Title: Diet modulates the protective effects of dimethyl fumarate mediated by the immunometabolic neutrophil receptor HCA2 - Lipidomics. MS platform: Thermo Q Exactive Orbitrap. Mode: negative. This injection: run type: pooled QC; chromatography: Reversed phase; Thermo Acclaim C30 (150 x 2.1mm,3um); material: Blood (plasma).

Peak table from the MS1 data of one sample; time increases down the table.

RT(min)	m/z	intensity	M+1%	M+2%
7.44	1791.083	7.7e4	-	-
7.44	660.461	7.5e4	-	-
7.44	888.576	7.3e4	84	-
7.44	1368.444	6.5e4	-	-
7.44	1000.506	5.8e4	66	-
7.44	1160.525	5.6e4	-	-
7.44	1106.446	5.5e4	70	-
7.44	1487.449	5.3e4	-	-
7.44	1242.422	5.2e4	-	-
7.44	1436.432	4.8e4	57	-
7.44	1110.510	4.5e4	-	-
7.44	974.536	4.5e4	86	-
7.44	1024.550	4.2e4	-	-
7.44	1178.499	4.1e4	-	-
7.44	1272.454	4.0e4	-	-
7.44	1204.468	3.9e4	-	-
7.44	1259.518	3.8e4	-	-
7.49	771.566	2.4e5	43	-
7.49	608.265	2.3e5	25	-
7.49	622.317	1.4e5	-	-
7.49	831.503	1.3e5	75	-
7.49	1672.076	1.1e5	81	-
7.49	721.550	1.1e5	67	-
7.49	598.236	1.0e5	-	-
7.49	1056.434	1.0e5	-	-
7.49	1038.461	9.6e4	-	-
7.49	1604.087	9.2e4	95	-
7.49	1622.064	9.2e4	-	-
7.49	1740.066	9.2e4	110	-
7.49	870.585	8.3e4	49	-
7.49	1422.811	6.9e4	88	-
7.49	770.498	6.5e4	-	-
7.49	1758.037	5.8e4	119	-
7.49	661.529	5.2e4	-	-
7.49	1128.481	5.1e4	-	-
7.49	1174.436	4.6e4	-	-
7.49	791.519	4.5e4	-	-
7.49	886.544	4.3e4	-	-
7.49	927.537	4.0e4	-	-
7.49	1293.439	3.1e4	-	-
7.53	978.491	4.8e5	55	18
7.53	1046.478	3.6e5	40	14
7.53	901.545	2.6e5	67	-
7.53	1114.466	2.6e5	51	-
7.53	820.514	2.4e5	32	-
7.53	1182.454	2.0e5	48	-
7.53	950.510	1.5e5	-	-
7.53	1250.440	1.1e5	-	-
7.53	968.463	1.0e5	-	-
7.53	1318.427	8.7e4	-	-
7.53	1690.049	8.6e4	75	-
7.53	1036.452	8.2e4	-	-
7.53	1554.072	7.8e4	89	-
7.53	1640.039	7.0e4	72	-
7.53	900.475	5.8e4	-	-
7.53	1877.039	5.7e4	-	-
7.53	855.503	5.5e4	-	-
7.53	1709.030	4.9e4	-	-
7.53	1505.061	4.9e4	-	-
7.53	1104.438	4.4e4	-	-
7.53	579.439	4.3e4	58	-
7.53	1113.483	4.2e4	-	-
7.53	1040.465	4.2e4	-	-
7.53	1199.443	4.0e4	-	-
7.53	1155.462	4.0e4	-	-
7.56	710.477	1.2e5	53	-
7.56	1540.812	1.2e5	-	-
7.56	988.448	9.8e4	-	-
7.56	782.492	7.3e4	-	-
7.56	696.542	6.9e4	-	-
7.56	920.459	6.7e4	-	-
7.56	970.473	6.2e4	-	-
7.59	916.532	1.8e5	-	-
7.59	1372.793	1.2e5	63	-
7.59	995.480	8.9e4	-	-
7.59	1079.684	6.2e4	-	-
7.59	1158.469	5.5e4	-	-
7.62	632.493	3.1e5	38	-
7.62	1140.481	2.2e5	78	-
7.62	907.534	2.2e5	-	-
7.62	705.555	1.8e5	-	-
7.62	1208.469	1.3e5	-	-
7.62	1014.463	1.2e5	-	-
7.62	1276.454	9.0e4	-	-
7.62	1666.056	8.3e4	-	-
7.62	1225.742	6.5e4	-	-
7.62	868.571	6.2e4	-	-
7.62	1530.073	6.2e4	-	-
7.62	1089.481	5.9e4	-	-
7.62	394.890	5.7e4	-	-
7.62	1130.452	5.2e4	-	-
7.67	765.576	5.5e5	45	-
7.67	836.544	5.5e5	49	-
7.67	1004.506	5.4e5	60	26
7.67	1271.747	4.0e5	59	-
7.67	847.597	2.6e5	51	-
7.67	1082.448	1.3e5	70	-
7.67	924.576	1.3e5	62	-
7.67	1339.733	1.2e5	65	-
7.67	795.520	1.2e5	-	-
